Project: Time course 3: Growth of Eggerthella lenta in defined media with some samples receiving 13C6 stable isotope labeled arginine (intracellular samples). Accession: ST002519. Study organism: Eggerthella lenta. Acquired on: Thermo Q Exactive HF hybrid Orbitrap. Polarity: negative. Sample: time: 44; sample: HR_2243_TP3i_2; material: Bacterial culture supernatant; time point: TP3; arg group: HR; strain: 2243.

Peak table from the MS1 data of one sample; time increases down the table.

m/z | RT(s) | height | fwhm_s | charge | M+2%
280.909 | 421 | 2.0e4 | 14 | - | -
68.014 | 421 | 1.7e4 | 38 | - | -
313.873 | 421 | 1.5e4 | 9 | - | -
98.939 | 422 | 1.7e5 | 5 | - | -
358.852 | 422 | 5.1e4 | 11 | - | -
348.822 | 422 | 1.5e4 | 9 | - | -
444.813 | 423 | 1.6e4 | 7 | - | -
100.914 | 423 | 8.9e4 | 10 | - | -
360.851 | 423 | 2.3e4 | 7 | - | -
132.868 | 424 | 7.7e4 | 7 | - | -
134.865 | 424 | 5.5e4 | 8 | - | -
276.890 | 424 | 1.7e4 | 7 | - | -
115.898 | 425 | 1.5e5 | 5 | - | -
328.810 | 425 | 9.0e4 | 6 | 1 | 17
144.891 | 425 | 8.1e4 | 5 | - | -
116.905 | 425 | 4.0e4 | 9 | - | -
162.940 | 425 | 3.0e4 | 8 | - | -
190.861 | 425 | 2.1e4 | 13 | - | -
217.880 | 425 | 2.1e4 | 15 | - | -
144.916 | 425 | 3.2e4 | 8 | - | -
180.067 | 426 | 3.2e4 | 4 | - | -
144.955 | 427 | 9.3e4 | 3 | - | -
280.014 | 427 | 2.1e4 | 6 | - | -
84.009 | 427 | 1.8e4 | 15 | - | -
196.947 | 427 | 1.6e4 | 17 | - | -
86.000 | 427 | 1.5e4 | 11 | - | -
232.932 | 428 | 2.3e5 | 5 | 1 | -
276.018 | 428 | 1.9e5 | 5 | 1 | 30
186.023 | 428 | 1.8e5 | 3 | - | -
229.937 | 428 | 1.3e5 | 5 | - | -
115.925 | 428 | 1.0e5 | 8 | - | -
68.996 | 428 | 8.7e4 | 15 | - | -
275.010 | 428 | 8.1e4 | 3 | - | -
236.953 | 428 | 6.8e4 | 4 | - | -
233.930 | 428 | 6.6e4 | 6 | - | -
317.021 | 428 | 6.1e4 | 3 | - | -
406.105 | 428 | 5.6e4 | 3 | - | -
171.947 | 428 | 5.6e4 | 6 | - | -
363.108 | 428 | 4.6e4 | 3 | - | -
321.015 | 428 | 4.4e4 | 3 | - | -
214.935 | 428 | 4.3e4 | 4 | - | -
97.931 | 428 | 3.5e4 | 9 | - | -
360.099 | 428 | 3.5e4 | 2 | - | -
241.005 | 428 | 3.2e4 | 3 | - | -
308.998 | 428 | 2.8e4 | 3 | - | -
168.981 | 428 | 2.8e4 | 6 | - | -
116.933 | 428 | 2.8e4 | 8 | - | -
265.989 | 428 | 2.7e4 | 5 | - | -
188.888 | 428 | 2.5e4 | 4 | - | -
184.890 | 428 | 2.5e4 | 5 | - | -
315.938 | 428 | 2.4e4 | 11 | - | -
221.903 | 428 | 2.3e4 | 3 | - | -
161.046 | 428 | 2.3e4 | 28 | - | -
180.931 | 428 | 2.1e4 | 14 | - | -
293.176 | 428 | 2.1e4 | 10 | - | -
128.062 | 428 | 2.0e4 | 14 | - | -
359.979 | 428 | 1.9e4 | 3 | - | -
158.939 | 428 | 1.8e4 | 22 | - | -
201.958 | 428 | 1.8e4 | 6 | - | -
228.018 | 428 | 1.7e4 | 3 | - | -
129.936 | 428 | 2.0e5 | 9 | - | -
180.900 | 428 | 6.1e4 | 19 | - | -
94.981 | 428 | 4.9e4 | 8 | - | -
274.891 | 428 | 4.4e4 | 16 | - | -
272.821 | 428 | 4.1e4 | 13 | - | -
188.942 | 428 | 4.1e4 | 4 | - | -
122.976 | 428 | 3.2e4 | 11 | - | -
190.889 | 428 | 3.1e4 | 6 | - | -
219.950 | 428 | 2.9e4 | 5 | - | -
186.934 | 428 | 2.5e4 | 4 | - | -
265.956 | 428 | 2.2e4 | 4 | - | -
84.939 | 428 | 2.0e4 | 12 | - | -
173.922 | 428 | 1.7e4 | 10 | - | -
192.890 | 428 | 1.7e4 | 4 | - | -
189.889 | 428 | 1.6e4 | 9 | - | -
202.929 | 429 | 7.2e4 | 9 | - | -
105.989 | 429 | 6.9e4 | 15 | - | -
225.898 | 429 | 3.2e4 | 10 | - | -
83.931 | 429 | 3.0e4 | 9 | - | -
183.934 | 429 | 2.6e4 | 24 | - | -
130.937 | 429 | 2.4e4 | 11 | - | -
140.986 | 429 | 2.3e4 | 8 | - | -
189.932 | 429 | 2.3e4 | 36 | - | -
255.927 | 429 | 2.2e4 | 13 | - | -
115.570 | 429 | 1.9e4 | 9 | - | -
186.888 | 429 | 1.8e4 | 5 | - | -
116.273 | 429 | 1.7e4 | 9 | - | -
101.220 | 429 | 1.5e4 | 7 | - | -
91.020 | 430 | 4.1e4 | 13 | - | -
147.927 | 430 | 2.2e4 | 19 | - | -
145.931 | 430 | 2.2e4 | 31 | - | -
300.816 | 430 | 1.7e4 | 6 | - | -
115.927 | 431 | 5.7e4 | 10 | - | -
115.915 | 431 | 3.6e4 | 20 | - | -
336.859 | 431 | 1.5e4 | 29 | - | -
61.979 | 431 | 1.5e4 | 11 | - | -
328.810 | 432 | 1.1e5 | 11 | 1 | 14
119.908 | 432 | 7.1e4 | 22 | - | -
144.929 | 432 | 6.2e4 | 10 | - | -
144.932 | 432 | 3.1e4 | 12 | - | -
121.905 | 432 | 2.5e4 | 12 | - | -
386.842 | 432 | 1.8e4 | 14 | - | -
85.947 | 432 | 1.6e4 | 8 | - | -
144.917 | 433 | 5.6e4 | 11 | - | -
267.848 | 433 | 4.7e4 | 11 | - | -
192.900 | 433 | 2.9e4 | 13 | - | -
372.809 | 433 | 2.7e4 | 15 | - | -
419.853 | 433 | 2.2e4 | 10 | - | -
363.944 | 433 | 2.2e4 | 10 | - | -
194.898 | 433 | 1.9e4 | 5 | - | -
162.839 | 433 | 1.7e4 | 15 | - | -
160.842 | 433 | 1.7e4 | 15 | - | -
146.939 | 433 | 2.0e5 | 36 | - | -
163.897 | 433 | 1.9e5 | 12 | - | -
130.051 | 433 | 1.8e5 | 10 | - | -
192.929 | 433 | 1.0e5 | 12 | - | -
255.822 | 433 | 1.0e5 | 10 | - | -
146.927 | 433 | 9.7e4 | 31 | - | -
257.819 | 433 | 8.5e4 | 10 | - | -
165.894 | 433 | 5.9e4 | 12 | - | -
265.851 | 433 | 5.6e4 | 11 | - | -
219.846 | 433 | 4.8e4 | 10 | - | -
325.863 | 433 | 4.3e4 | 10 | - | -
188.933 | 433 | 2.8e4 | 32 | - | -
289.886 | 433 | 2.5e4 | 24 | - | -
170.871 | 433 | 2.1e4 | 19 | - | -
338.860 | 433 | 1.8e4 | 10 | - | -
261.893 | 433 | 1.5e4 | 10 | - | -
196.877 | 433 | 1.5e4 | 9 | - | -
155.866 | 434 | 7.2e4 | 11 | - | -
294.831 | 434 | 6.4e4 | 25 | - | -
194.924 | 434 | 4.4e4 | 27 | - | -
221.843 | 434 | 3.8e4 | 10 | - | -
211.886 | 434 | 2.5e4 | 11 | - | -
215.869 | 434 | 2.3e4 | 21 | - | -
245.849 | 434 | 2.0e4 | 22 | - | -
182.897 | 434 | 2.0e4 | 35 | - | -
175.930 | 434 | 1.9e4 | 19 | - | -
214.860 | 434 | 1.8e4 | 10 | - | -
174.930 | 434 | 1.7e4 | 13 | - | -
159.939 | 434 | 1.7e4 | 27 | - | -
217.866 | 434 | 1.6e4 | 10 | - | -
144.943 | 434 | 1.6e4 | 14 | - | -
164.898 | 435 | 2.4e4 | 17 | - | -
317.831 | 435 | 2.3e4 | 10 | - | -
144.893 | 435 | 8.1e4 | 5 | - | -
115.917 | 435 | 7.1e4 | 5 | - | -
259.816 | 435 | 3.2e4 | 10 | - | -
196.895 | 435 | 2.3e4 | 25 | - | -
132.868 | 436 | 8.3e4 | 10 | - | -
90.934 | 436 | 3.2e4 | 13 | - | -
315.834 | 436 | 3.2e4 | 13 | - | -
171.832 | 436 | 3.0e4 | 7 | - | -
148.919 | 436 | 2.5e4 | 34 | - | -
115.929 | 436 | 2.4e4 | 30 | - | -
206.906 | 436 | 2.0e4 | 20 | - | -
218.854 | 436 | 2.0e4 | 9 | - | -
236.817 | 437 | 1.8e4 | 8 | - | -
169.834 | 437 | 6.4e4 | 8 | - | -
134.866 | 438 | 7.2e4 | 10 | - | -
234.820 | 438 | 5.9e4 | 8 | - | -
167.837 | 438 | 5.2e4 | 8 | - | -
194.856 | 438 | 2.1e4 | 24 | - | -
135.895 | 439 | 1.5e5 | 29 | - | -
216.854 | 439 | 1.2e5 | 23 | - | -
312.837 | 439 | 1.1e5 | 7 | - | -
153.869 | 439 | 1.1e5 | 11 | - | -
244.849 | 439 | 8.6e4 | 10 | - | -
201.859 | 439 | 5.2e4 | 22 | - | -
136.863 | 439 | 3.2e4 | 25 | - | -
335.913 | 439 | 2.7e4 | 9 | - | -
224.909 | 439 | 2.7e4 | 26 | - | -
198.865 | 439 | 2.6e4 | 8 | - | -
334.892 | 439 | 1.6e4 | 9 | - | -
156.013 | 439 | 6.1e4 | 3 | - | -
229.874 | 439 | 3.6e4 | 13 | - | -
217.854 | 439 | 3.2e4 | 22 | - | -
112.024 | 439 | 3.1e4 | 5 | - | -
178.903 | 439 | 3.1e4 | 28 | - | -
157.017 | 439 | 2.8e4 | 3 | - | -
272.884 | 439 | 1.7e4 | 8 | - | -
132.924 | 440 | 8.4e4 | 41 | - | -
144.917 | 440 | 6.3e4 | 10 | - | -
155.010 | 440 | 4.4e4 | 3 | - | -
114.934 | 441 | 1.9e5 | 31 | - | -
273.891 | 441 | 1.7e5 | 18 | - | -
157.931 | 441 | 6.7e4 | 8 | - | -
292.967 | 441 | 5.4e4 | 4 | - | -
188.942 | 441 | 2.3e4 | 5 | - | -
100.649 | 441 | 1.5e4 | 8 | - | -
186.934 | 441 | 1.5e4 | 5 | - | -
293.974 | 442 | 1.6e5 | 4 | 1 | 24
230.966 | 442 | 1.3e5 | 3 | - | -
232.932 | 442 | 1.3e5 | 4 | 1 | -
148.044 | 442 | 1.2e5 | 4 | - | -
247.969 | 442 | 5.9e4 | 3 | - | -
229.937 | 442 | 5.3e4 | 6 | - | -
171.947 | 442 | 5.3e4 | 6 | - | -
338.972 | 442 | 4.2e4 | 4 | - | -
248.922 | 442 | 2.7e4 | 6 | - | -
240.871 | 442 | 2.7e4 | 18 | - | -
361.962 | 442 | 2.3e4 | 4 | - | -
283.946 | 442 | 2.3e4 | 4 | - | -
116.273 | 442 | 1.9e4 | 19 | - | -
134.922 | 442 | 1.8e4 | 29 | - | -
299.919 | 442 | 1.7e4 | 22 | - | -
297.970 | 442 | 1.7e4 | 4 | - | -
133.924 | 442 | 1.6e4 | 33 | - | -
201.958 | 442 | 1.6e4 | 6 | - | -
160.062 | 442 | 9.2e4 | 4 | - | -
96.970 | 442 | 9.1e4 | 32 | - | -
83.931 | 442 | 3.4e4 | 5 | - | -
275.888 | 442 | 2.1e4 | 7 | - | -
195.914 | 442 | 1.8e4 | 13 | - | -
115.943 | 443 | 1.7e5 | 15 | - | -
130.051 | 443 | 1.6e5 | 5 | - | -
223.909 | 443 | 1.5e5 | 32 | - | -
195.906 | 443 | 1.3e5 | 22 | - | -
215.877 | 443 | 9.8e4 | 28 | - | -
199.851 | 443 | 6.6e4 | 22 | - | -
100.930 | 443 | 6.2e4 | 20 | - | -
160.936 | 443 | 5.6e4 | 26 | - | -
196.903 | 443 | 4.5e4 | 19 | - | -
97.931 | 443 | 3.7e4 | 8 | - | -
128.929 | 443 | 3.0e4 | 18 | - | -
216.877 | 443 | 2.6e4 | 11 | - | -
177.903 | 444 | 1.6e5 | 30 | - | -
161.914 | 444 | 9.5e4 | 24 | - | -
143.916 | 444 | 6.1e4 | 28 | - | -
257.819 | 444 | 5.8e4 | 9 | - | -
214.880 | 444 | 4.2e4 | 29 | - | -
112.999 | 444 | 3.9e4 | 27 | - | -
118.933 | 444 | 3.8e4 | 8 | - | -
119.924 | 444 | 2.5e4 | 21 | - | -
128.008 | 444 | 2.2e4 | 29 | - | -
115.897 | 444 | 1.6e5 | 9 | - | -
212.911 | 444 | 3.3e4 | 27 | - | -
336.892 | 444 | 2.0e4 | 14 | - | -
174.887 | 444 | 1.9e4 | 18 | - | -
115.898 | 445 | 1.9e5 | 27 | - | -
277.877 | 445 | 2.0e4 | 17 | - | -
317.831 | 445 | 1.7e4 | 7 | - | -
255.822 | 446 | 5.1e4 | 10 | - | -
307.856 | 446 | 1.6e4 | 23 | - | -
338.860 | 446 | 2.1e4 | 11 | - | -
312.836 | 447 | 1.4e5 | 12 | - | -
335.891 | 447 | 1.3e5 | 26 | - | -
132.900 | 447 | 7.0e4 | 29 | - | -
134.866 | 447 | 5.9e4 | 13 | - | -
153.869 | 447 | 5.8e4 | 13 | - | -
137.892 | 447 | 5.6e4 | 29 | - | -
311.834 | 447 | 2.9e4 | 11 | - | -
138.890 | 447 | 2.0e4 | 31 | - | -
340.797 | 447 | 1.6e4 | 13 | - | -
229.901 | 448 | 4.0e4 | 13 | - | -
118.933 | 448 | 2.9e4 | 7 | - | -
207.919 | 448 | 2.3e4 | 32 | - | -
174.956 | 448 | 2.2e4 | 26 | - | -
170.833 | 448 | 1.9e4 | 24 | - | -
130.051 | 449 | 1.4e5 | 9 | - | -
100.916 | 449 | 1.1e5 | 8 | - | -
239.903 | 449 | 9.7e4 | 24 | - | -
132.868 | 449 | 7.1e4 | 13 | - | -
275.880 | 449 | 4.7e4 | 27 | - | -
201.906 | 449 | 4.6e4 | 13 | - | -
169.834 | 449 | 4.2e4 | 10 | - | -
102.949 | 449 | 4.0e4 | 14 | - | -
171.911 | 449 | 3.5e4 | 23 | - | -
133.051 | 449 | 3.4e4 | 19 | - | -
313.837 | 449 | 3.4e4 | 11 | - | -
256.847 | 449 | 3.1e4 | 19 | - | -
95.976 | 449 | 3.1e4 | 26 | - | -
328.904 | 449 | 2.2e4 | 13 | - | -
134.924 | 449 | 1.9e4 | 4 | - | -
239.872 | 449 | 1.6e4 | 8 | - | -
200.851 | 449 | 1.6e4 | 25 | - | -
209.919 | 449 | 1.6e4 | 11 | - | -
285.909 | 450 | 1.4e5 | 13 | 1 | -
192.911 | 450 | 4.8e4 | 19 | - | -
167.837 | 450 | 3.6e4 | 10 | - | -
260.917 | 450 | 3.1e4 | 13 | - | -
128.010 | 450 | 2.0e4 | 4 | - | -
295.831 | 450 | 2.0e4 | 23 | - | -
164.035 | 450 | 1.7e4 | 20 | - | -
257.914 | 450 | 1.6e4 | 10 | - | -
310.842 | 450 | 1.5e4 | 11 | - | -
333.896 | 450 | 1.5e4 | 16 | - | -
116.934 | 451 | 1.9e4 | 5 | - | -
258.916 | 452 | 7.4e4 | 15 | - | -
184.916 | 452 | 6.7e4 | 22 | - | -
73.030 | 452 | 5.8e4 | 30 | - | -
164.957 | 452 | 3.8e4 | 19 | - | -
171.832 | 452 | 2.3e4 | 10 | - | -
237.871 | 452 | 2.1e4 | 19 | - | -
128.063 | 452 | 2.1e4 | 22 | - | -
234.872 | 452 | 2.0e4 | 21 | - | -
100.952 | 453 | 1.2e5 | 12 | - | -
116.952 | 453 | 5.8e4 | 9 | - | -
116.944 | 453 | 1.8e4 | 32 | - | -
386.842 | 453 | 1.7e4 | 11 | - | -
129.976 | 453 | 8.4e4 | 11 | - | -
403.879 | 453 | 3.0e4 | 13 | - | -
353.896 | 453 | 2.5e4 | 11 | - | -
238.870 | 453 | 2.2e4 | 19 | - | -
119.947 | 454 | 3.6e4 | 14 | - | -
131.035 | 454 | 3.1e4 | 22 | - | -
116.934 | 454 | 2.8e4 | 15 | - | -
375.878 | 454 | 1.6e4 | 11 | - | -
130.051 | 455 | 1.6e5 | 9 | - | -
272.883 | 455 | 4.2e4 | 3 | - | -
98.972 | 455 | 2.3e4 | 18 | - | -
264.935 | 455 | 2.2e4 | 12 | - | -
208.935 | 455 | 2.1e4 | 4 | - | -
303.914 | 455 | 1.6e4 | 10 | - | -
129.976 | 456 | 1.8e5 | 3 | - | -
115.897 | 456 | 1.2e5 | 4 | - | -
172.958 | 456 | 1.1e5 | 4 | - | -
326.904 | 456 | 5.7e4 | 9 | - | -
218.964 | 456 | 5.2e4 | 4 | - | -
90.987 | 456 | 4.1e4 | 4 | - | -
252.904 | 456 | 2.5e4 | 6 | - | -
104.954 | 456 | 2.4e4 | 6 | - | -
332.922 | 456 | 2.2e4 | 5 | - | -
197.963 | 456 | 2.2e4 | 4 | - | -
232.945 | 456 | 1.5e4 | 8 | - | -
173.958 | 456 | 1.5e4 | 4 | - | -
394.891 | 456 | 6.4e4 | 5 | - | -
400.910 | 456 | 2.3e4 | 5 | - | -
468.898 | 456 | 1.9e4 | 4 | - | -
371.901 | 456 | 1.7e4 | 18 | - | -
256.044 | 456 | 1.7e4 | 5 | - | -
536.885 | 456 | 1.6e4 | 4 | - | -
374.907 | 456 | 1.5e4 | 4 | - | -
316.042 | 457 | 5.1e4 | 4 | - | -
278.026 | 457 | 1.6e4 | 12 | - | -
248.054 | 458 | 4.5e4 | 5 | - | -
384.029 | 458 | 2.1e4 | 4 | - | -
452.017 | 458 | 2.1e4 | 5 | - | -
520.004 | 458 | 1.9e4 | 6 | - | -
112.965 | 458 | 1.1e5 | 6 | - | -
115.945 | 458 | 5.3e4 | 8 | - | -
112.980 | 458 | 4.5e4 | 7 | - | -
723.967 | 458 | 1.9e4 | 5 | - | -
792.862 | 460 | 8.1e4 | 5 | 1 | -
249.964 | 460 | 3.4e4 | 11 | - | -
622.893 | 460 | 3.3e4 | 4 | - | -
521.914 | 460 | 3.0e4 | 8 | - | -
115.898 | 461 | 1.3e5 | 17 | - | -
758.867 | 461 | 5.3e4 | 4 | - | -
100.930 | 461 | 3.7e4 | 6 | - | -
102.938 | 461 | 3.3e4 | 7 | - | -
130.937 | 461 | 2.3e4 | 13 | - | -
145.051 | 461 | 2.0e4 | 66 | - | -
759.369 | 461 | 2.0e4 | 4 | - | -
250.965 | 461 | 1.5e4 | 8 | - | -
84.991 | 461 | 1.5e4 | 9 | - | -
656.886 | 461 | 1.8e5 | 6 | 1 | -
89.025 | 461 | 1.7e5 | 32 | - | -
724.874 | 461 | 1.4e5 | 5 | 1 | -
690.880 | 461 | 6.6e4 | 4 | - | -
826.855 | 461 | 3.2e4 | 4 | - | -
691.383 | 461 | 2.0e4 | 3 | - | -
725.376 | 461 | 1.5e4 | 4 | - | -
113.008 | 462 | 1.6e5 | 3 | - | -
215.997 | 462 | 1.3e5 | 7 | - | -
189.060 | 462 | 9.6e4 | 11 | 1 | -
860.849 | 462 | 3.9e4 | 5 | - | -
112.993 | 462 | 2.3e4 | 4 | - | -
129.936 | 463 | 1.8e5 | 29 | - | -
188.057 | 463 | 1.4e5 | 10 | - | -
172.007 | 463 | 8.0e4 | 6 | - | -
332.068 | 463 | 6.7e4 | 4 | - | -
112.990 | 463 | 6.5e4 | 6 | - | -
119.035 | 463 | 6.4e4 | 24 | - | -
260.994 | 463 | 4.3e4 | 4 | - | -
131.071 | 463 | 3.4e4 | 25 | - | -
117.042 | 463 | 2.9e4 | 31 | - | -
222.119 | 463 | 2.8e4 | 8 | - | -
386.940 | 463 | 2.0e4 | 6 | - | -
286.958 | 463 | 2.0e4 | 6 | - | -
307.000 | 463 | 1.9e4 | 5 | - | -
522.915 | 463 | 1.6e4 | 6 | - | -
119.024 | 463 | 1.6e4 | 8 | - | -
186.888 | 463 | 1.6e4 | 13 | - | -
130.051 | 463 | 1.8e5 | 3 | - | -
61.988 | 463 | 1.6e5 | 3 | - | -
376.058 | 463 | 1.0e5 | 3 | - | -
330.052 | 463 | 7.8e4 | 3 | - | -
198.994 | 463 | 7.6e4 | 6 | - | -
378.074 | 463 | 7.3e4 | 3 | - | -
171.932 | 463 | 6.6e4 | 26 | - | -
129.019 | 463 | 5.0e4 | 39 | - | -
445.116 | 463 | 4.5e4 | 3 | - | -
184.059 | 463 | 3.9e4 | 6 | - | -
374.042 | 463 | 3.9e4 | 4 | - | -
165.056 | 463 | 2.8e4 | 19 | - | -
188.888 | 463 | 2.5e4 | 6 | - | -
103.920 | 463 | 2.3e4 | 3 | - | -
287.956 | 463 | 2.2e4 | 7 | - | -
328.037 | 463 | 2.2e4 | 3 | - | -
